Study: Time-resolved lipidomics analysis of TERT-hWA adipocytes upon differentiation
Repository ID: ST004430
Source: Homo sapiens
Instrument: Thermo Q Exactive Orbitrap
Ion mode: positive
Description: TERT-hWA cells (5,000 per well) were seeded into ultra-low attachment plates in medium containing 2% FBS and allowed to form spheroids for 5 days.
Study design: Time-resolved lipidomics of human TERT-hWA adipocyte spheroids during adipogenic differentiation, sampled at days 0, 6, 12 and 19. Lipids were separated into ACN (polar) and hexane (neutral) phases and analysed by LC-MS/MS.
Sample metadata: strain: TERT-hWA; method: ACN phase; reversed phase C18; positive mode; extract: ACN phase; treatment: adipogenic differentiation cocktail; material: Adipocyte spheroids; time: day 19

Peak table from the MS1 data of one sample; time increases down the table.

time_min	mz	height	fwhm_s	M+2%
20.28	330.1703	5.5e4	470	-
20.28	693.8375	5.4e4	37	-
20.28	495.8348	5.2e4	85	-
20.28	321.2405	4.9e4	34	-
20.28	344.1859	4.6e4	29	-
20.28	441.2109	4.2e4	21	-
20.28	582.8636	4.1e4	40	-
20.32	300.1138	5.4e4	152	-
20.32	326.2544	5.0e4	130	-
20.37	626.2127	5.5e4	210	-
20.37	309.2837	5.4e4	56	-
20.37	703.8674	4.8e4	45	-
20.37	402.8250	4.7e4	19	-
20.37	954.7568	4.6e4	59	-
20.37	379.2532	4.6e4	37	-
20.41	300.2538	5.2e4	152	-
20.41	544.8924	5.1e4	48	-
20.46	351.1783	5.1e4	40	-
20.46	464.2937	4.2e4	21	-
20.46	350.2178	4.1e4	13	-
20.46	301.1631	4.0e4	16	-
20.50	446.8885	8.8e4	897	-
20.50	455.3141	5.1e4	56	-
20.50	399.2003	5.0e4	149	-
20.54	626.8456	1.1e5	907	-
20.54	265.1050	4.7e4	45	-
20.54	407.2799	4.0e4	40	-
20.59	900.8030	1.9e5	21	-
20.59	921.7317	5.6e4	13	-
20.59	439.8727	4.9e4	19	-
20.59	585.4776	4.6e4	21	-
20.59	613.1841	4.5e4	56	-
20.59	468.8903	4.5e4	24	-
20.59	298.2459	4.3e4	27	-
20.63	393.2885	8.4e4	125	-
20.63	253.1050	4.7e4	19	-
20.63	285.1693	4.7e4	53	-
20.63	590.3976	4.1e4	24	-
20.63	262.0506	3.9e4	13	-
20.68	273.1390	5.0e4	35	-
20.68	601.4717	4.8e4	13	-
20.68	855.8280	4.1e4	37	-
20.72	420.2601	5.7e4	64	-
20.72	344.0350	4.6e4	19	-
20.72	334.2228	4.3e4	48	-
20.77	558.8580	1.5e5	912	-
20.77	895.7173	9.4e4	40	-
20.77	765.5786	5.9e4	85	-
20.77	369.2979	4.7e4	64	-
20.77	341.2667	4.6e4	24	-
20.77	495.8343	4.6e4	16	-
20.81	851.7850	1.4e5	24	-
20.81	694.8334	9.5e4	837	-
20.81	304.2122	5.5e4	32	-
20.81	628.1938	4.3e4	66	-
20.85	735.5403	8.3e4	16	-
20.85	310.9134	6.5e4	763	-
20.85	352.2339	5.0e4	179	-
20.85	381.3413	4.8e4	45	-
20.90	375.2146	4.9e4	24	-
20.94	315.1499	5.0e4	37	-
20.94	631.8097	4.3e4	21	-
20.94	252.0505	4.2e4	35	-
20.94	363.3109	4.0e4	29	-
20.99	817.6696	1.2e5	16	-
20.99	462.1472	7.4e4	176	-
20.99	311.2209	5.2e4	72	-
20.99	321.2056	5.0e4	96	-
20.99	615.5808	4.3e4	32	-
20.99	1042.8025	3.9e4	19	-
21.03	651.8677	1.0e5	864	-
21.03	295.9428	5.7e4	75	-
21.03	427.2463	5.1e4	59	-
21.03	341.0939	4.8e4	37	-
21.03	300.2538	4.2e4	21	-
21.08	346.0322	5.1e4	35	-
21.08	638.6571	5.0e4	58	-
21.08	316.2122	4.8e4	154	-
21.12	489.8768	4.8e4	48	-
21.12	750.5602	4.4e4	24	-
21.16	468.8908	4.7e4	19	-
21.21	330.2642	4.4e4	21	-
21.21	298.2459	4.4e4	32	-
21.21	464.2939	3.8e4	11	-
21.25	709.8262	8.7e4	867	-
21.25	352.1033	6.7e4	848	-
21.25	253.1050	4.9e4	53	-
21.25	344.0351	4.3e4	51	-
21.30	306.1915	5.9e4	168	-
21.30	432.9190	4.0e4	29	-
21.34	719.8551	8.7e4	826	-
21.34	310.2007	5.4e4	75	-
21.34	1032.7737	5.4e4	157	-
21.34	328.2485	5.3e4	32	-
21.34	319.2846	4.6e4	29	-
21.43	601.4725	4.8e4	32	-
21.43	701.4094	4.8e4	51	-
21.43	555.1771	4.1e4	19	-
21.48	268.2122	1.2e5	1020	-
21.48	923.7473	9.2e4	16	-
21.48	261.1313	6.8e4	506	-
21.48	320.2435	6.2e4	168	-
21.48	429.3196	5.8e4	343	-
21.48	337.1626	5.3e4	109	-
21.48	285.2428	5.1e4	181	-
21.48	368.2924	4.8e4	32	-
21.48	400.9033	4.7e4	45	-
21.48	672.5261	4.5e4	59	-
21.48	439.8724	4.4e4	53	-
21.48	364.9310	4.0e4	22	-
21.52	274.1715	6.0e4	637	-
21.52	556.9442	5.4e4	141	-
21.52	301.1631	4.7e4	35	-
21.52	289.1415	4.5e4	30	-
21.52	273.1390	4.4e4	40	-
21.56	810.7531	7.8e4	67	-
21.56	456.2306	6.1e4	769	-
21.56	353.1940	5.1e4	69	-
21.56	613.1844	4.9e4	45	-
21.56	538.8007	4.8e4	186	-
21.56	628.1941	4.8e4	29	-
21.56	385.2927	4.5e4	14	-
21.56	348.2022	4.4e4	22	-
21.61	904.8288	9.6e4	22	-
21.61	495.8346	5.5e4	56	-
21.61	625.8504	4.8e4	48	-
21.66	897.7318	1.8e5	16	-
21.66	974.8155	6.5e4	768	-
21.66	272.2588	6.1e4	268	-
21.66	263.0818	4.7e4	11	-
21.66	334.2229	4.6e4	43	-
21.70	515.8927	1.9e5	872	-
21.70	431.2380	4.6e4	35	-
21.70	308.9406	4.5e4	13	-
21.74	906.8270	1.1e5	798	-
21.74	820.7791	5.1e4	35	-
21.74	563.8220	4.9e4	21	-
21.74	305.1723	4.2e4	45	-
21.79	420.2602	5.2e4	88	-
21.83	295.1899	4.7e4	24	-
21.83	468.8898	3.7e4	24	-
21.88	492.4421	5.6e4	51	-
21.92	378.9010	8.6e4	913	-
21.97	641.8388	9.2e4	898	-
21.97	276.1448	5.1e4	58	-
21.97	297.2793	5.0e4	48	-
21.97	954.7562	4.6e4	40	-
21.97	341.2670	4.6e4	11	-
22.01	583.8801	1.4e5	896	-
22.01	682.8073	1.3e5	880	-
22.01	265.1050	5.2e4	67	-
22.01	381.3411	5.0e4	29	-
22.01	258.2069	4.8e4	56	-
22.05	750.5596	4.7e4	11	-
22.10	263.0819	4.9e4	16	-
22.10	252.2173	4.6e4	56	-
22.14	845.7007	8.6e4	13	-
22.14	269.0746	6.5e4	978	-
22.14	464.2937	5.5e4	80	-
22.14	268.1547	5.3e4	109	-
22.14	351.1784	5.2e4	120	-
22.14	375.2145	5.2e4	59	-
22.14	274.1886	5.0e4	75	-
22.14	441.2108	4.9e4	37	-
22.14	334.2227	4.2e4	16	-
22.19	684.8043	8.9e4	906	-
22.19	421.8889	5.2e4	53	-
22.19	328.2487	5.2e4	69	-
22.19	855.8293	4.8e4	16	-
22.19	307.3042	4.4e4	19	-
22.19	257.1748	4.4e4	37	-
22.27	803.5447	4.5e4	50	-
22.27	256.1547	4.4e4	29	-
22.27	833.2420	4.1e4	16	-
22.32	385.2928	5.0e4	27	-
22.32	560.4241	4.9e4	42	-
22.32	352.2339	4.9e4	21	-
22.41	283.1755	5.1e4	130	-
22.41	615.5809	4.2e4	13	-
22.45	276.2175	5.9e4	710	-
22.45	954.7576	4.9e4	24	-
22.45	466.8757	4.4e4	16	-
22.45	489.8766	4.3e4	48	-
22.50	606.7878	6.0e4	40	-
22.50	326.2543	5.7e4	35	-
22.50	305.1723	4.8e4	143	-
22.50	463.1316	4.8e4	19	-
22.50	400.9031	4.8e4	29	-
22.50	427.2462	4.8e4	61	-
22.54	750.7948	9.4e4	909	-
22.54	307.1891	4.0e4	27	-
22.63	291.1569	4.5e4	74	-
22.63	563.3713	4.4e4	24	-
22.67	818.7821	7.5e4	856	-
22.67	777.8137	7.0e4	835	-
22.67	635.8806	4.4e4	37	-
22.72	909.7898	8.0e4	37	-
22.72	855.8299	4.9e4	45	-
22.72	289.1415	4.8e4	16	-
22.72	709.5164	4.8e4	27	-
22.76	273.1391	4.7e4	96	-
22.76	334.2954	4.4e4	35	-
22.76	432.9191	4.0e4	24	-
22.81	321.2407	5.4e4	168	-
22.81	905.8372	5.3e4	29	-
22.81	307.1520	4.1e4	56	-
22.85	878.8183	8.0e4	13	-
22.85	562.5209	5.7e4	98	-
22.85	326.2544	4.7e4	42	-
22.85	349.2373	4.7e4	64	-
22.85	330.9003	4.4e4	42	-
22.85	291.1937	4.3e4	56	-
22.89	883.7739	6.6e4	11	-
22.89	357.2038	5.0e4	29	-
22.89	258.2069	4.8e4	29	-
22.89	478.9278	4.7e4	35	-
22.89	910.7931	4.6e4	29	-
22.94	904.8340	7.9e4	37	-
22.94	348.2024	4.8e4	40	-
22.98	1032.7744	5.5e4	42	-
22.98	504.3612	4.1e4	21	-
23.03	787.8424	6.9e4	811	-
23.03	371.1016	4.6e4	37	-
23.07	606.7881	5.4e4	69	-
23.07	845.8008	5.0e4	160	-
23.12	752.7917	6.6e4	899	-
23.12	571.4367	5.6e4	295	-
23.12	409.2721	5.5e4	173	-
23.12	300.1138	5.1e4	45	-
23.12	833.2426	4.3e4	35	-
23.16	852.8030	6.6e4	13	-
23.16	341.0939	5.7e4	80	-
23.16	536.8036	5.6e4	346	-
23.16	297.2793	4.9e4	37	-
23.20	267.2322	4.8e4	24	-
23.25	375.2142	5.8e4	37	-
23.25	330.2642	5.1e4	32	-
23.25	534.8637	4.8e4	29	-
23.29	563.8225	5.2e4	111	-
23.29	353.1941	5.0e4	82	-
23.29	371.8852	4.5e4	45	-
23.29	276.2620	4.2e4	21	-
23.34	300.2538	5.2e4	133	-
23.34	385.2928	4.9e4	40	-
23.34	672.5268	4.7e4	13	-
23.34	604.7911	4.4e4	19	-
23.38	286.1654	4.2e4	19	-
23.43	820.7792	6.1e4	101	-
23.43	585.4777	4.7e4	27	-
23.47	332.9159	4.7e4	34	-
23.47	378.3215	4.1e4	24	-
23.51	257.1748	4.4e4	35	-
23.56	339.1785	4.6e4	40	-
23.56	289.1415	4.6e4	13	-
23.56	803.5445	4.6e4	24	-
23.56	279.1937	4.0e4	16	-
23.60	638.6572	4.6e4	13	-
23.65	276.1447	5.1e4	58	-
23.65	377.2690	5.0e4	96	-
23.65	341.2670	4.7e4	16	-
23.65	659.5138	4.1e4	32	-
23.74	672.5266	6.8e4	104	-
23.74	316.2123	5.7e4	93	-
23.74	286.1653	4.8e4	34	-
23.78	288.2255	5.9e4	21	-
23.78	295.9428	5.7e4	45	-
23.78	348.2023	5.4e4	58	-
23.78	267.2687	4.7e4	58	-
23.78	291.1569	4.5e4	29	-
23.78	855.8296	4.2e4	19	-
23.82	265.1051	5.9e4	175	-
23.82	468.8157	5.5e4	404	-
23.82	311.2950	4.0e4	21	-
23.87	328.2486	4.5e4	64	-
23.87	326.2544	4.5e4	27	-
23.87	478.9275	4.3e4	21	-
23.87	375.2143	4.1e4	29	-
23.91	448.3509	5.5e4	135	-
23.96	267.2321	4.9e4	42	-
23.96	460.3065	4.1e4	27	-
24.00	463.1316	6.1e4	82	-
24.00	330.2641	4.5e4	32	-
24.00	380.2286	4.4e4	53	-
24.04	363.9303	1.1e5	909	-
24.04	665.4614	5.1e4	106	-
24.09	489.8768	5.7e4	24	-
24.09	635.8804	4.6e4	27	-
24.18	441.2109	5.2e4	85	-
24.18	289.1414	5.1e4	45	-
24.22	616.8167	1.0e5	930	-
24.22	462.1473	7.1e4	175	-
24.22	301.1634	5.7e4	229	-
24.22	268.1548	4.7e4	21	-
24.22	359.8593	4.6e4	42	-
24.27	252.0508	5.3e4	58	-
24.27	307.1891	4.4e4	24	-
24.31	346.0321	5.8e4	252	-
24.31	279.1937	4.8e4	16	-
24.31	297.2793	4.6e4	66	-
24.35	310.9133	5.8e4	61	-
24.35	355.1733	5.2e4	42	-
24.40	845.8000	5.6e4	32	-
24.40	303.9853	4.7e4	24	-
24.40	405.2641	4.3e4	19	-
24.44	628.1938	5.6e4	24	-
24.44	349.2369	5.1e4	42	-
24.44	384.3474	5.0e4	27	-
24.44	332.9159	4.9e4	27	-
24.44	568.3254	4.8e4	19	-
24.44	375.2144	4.7e4	32	-
24.49	341.0940	5.4e4	27	-
24.49	385.2927	4.8e4	13	-
24.49	604.7906	4.4e4	34	-
24.53	322.2229	4.6e4	53	-
24.53	803.5440	4.2e4	21	-
24.58	464.2937	5.6e4	61	-
24.58	456.2305	5.3e4	125	-
24.58	369.2977	4.9e4	13	-
24.58	268.1993	4.4e4	21	-
24.66	402.3583	5.5e4	130	-
24.66	830.8083	4.7e4	13	-
24.71	427.2464	5.2e4	35	-
24.71	286.2744	4.5e4	19	-
24.71	353.2300	4.4e4	29	-
24.75	257.1749	5.5e4	51	-
24.75	326.2544	5.1e4	48	-
24.75	392.2290	5.0e4	32	-
24.75	295.1900	5.0e4	114	-
24.75	538.8007	4.7e4	35	-
24.75	367.2100	4.4e4	13	-
24.80	702.5373	5.7e4	356	-
24.80	344.1859	5.5e4	27	-
24.84	341.2670	4.8e4	37	-
24.84	421.8891	4.5e4	19	-
24.89	329.2304	5.7e4	231	-
24.89	322.2957	4.7e4	56	-
24.93	463.1318	5.1e4	27	-
24.93	268.1547	4.4e4	32	-
24.97	258.2069	6.0e4	72	-
24.97	407.2796	5.7e4	77	-
24.97	291.1569	5.0e4	88	-
25.02	353.1940	5.8e4	112	-
25.02	367.2103	5.4e4	85	-
25.02	439.8725	5.1e4	61	-
25.02	665.4615	4.9e4	51	-
25.02	426.2189	4.6e4	32	-
25.06	562.5209	7.6e4	117	-
25.06	306.2428	6.6e4	1090	-
25.11	312.3631	5.3e4	24	-
25.11	478.9277	5.1e4	37	-
25.11	263.0819	5.0e4	37	-
25.11	374.3272	4.6e4	27	-
25.11	301.9884	4.6e4	45	-
25.11	974.8150	4.5e4	21	-
25.15	300.1810	5.3e4	40	-
25.15	328.2485	5.0e4	85	-
25.15	307.1521	5.0e4	48	-
25.15	355.1734	4.6e4	19	-
25.19	355.2818	6.9e4	612	-
25.19	252.0508	5.0e4	53	-
25.19	384.3475	4.8e4	13	-
25.19	670.8383	4.3e4	13	-
25.24	563.3709	5.6e4	138	-
25.24	309.2839	5.5e4	231	-
25.24	357.2040	4.9e4	88	-
25.29	303.9853	4.6e4	37	-
25.33	568.3253	4.5e4	21	-
25.37	272.2588	6.6e4	77	-
25.42	283.1756	5.7e4	133	-
25.42	538.1466	5.2e4	72	-
25.42	803.5450	4.8e4	48	-
25.46	386.1519	1.4e5	1316	-
25.46	263.1632	5.4e4	29	-
25.51	276.2175	5.6e4	149	-
25.51	463.1317	5.6e4	58	-
25.51	300.1139	5.4e4	27	-
25.51	638.6569	4.9e4	40	-
25.51	427.2462	4.8e4	37	-
25.55	310.2006	6.2e4	226	-
25.55	420.2602	6.0e4	191	-
25.55	426.2189	5.2e4	21	-
25.60	665.4612	5.2e4	27	-
25.64	563.8226	4.9e4	32	-
25.69	670.8380	5.6e4	90	-
25.69	312.3630	5.2e4	24	-
25.69	371.8852	4.9e4	40	-
25.73	341.0940	6.0e4	64	-
25.73	339.1784	5.3e4	72	-
25.73	268.1993	4.8e4	82	-
25.73	364.1753	4.7e4	53	-
25.77	305.1722	5.9e4	202	-
25.77	646.4603	5.3e4	16	-
25.82	488.9565	9.0e4	561	-
25.82	513.3719	8.1e4	975	-
25.82	321.2058	5.9e4	255	-
25.82	362.2274	4.9e4	29	-
25.82	441.2109	4.9e4	56	-
25.82	439.8726	4.9e4	32	-
25.82	606.7881	4.4e4	50	-
25.86	460.3065	4.5e4	24	-
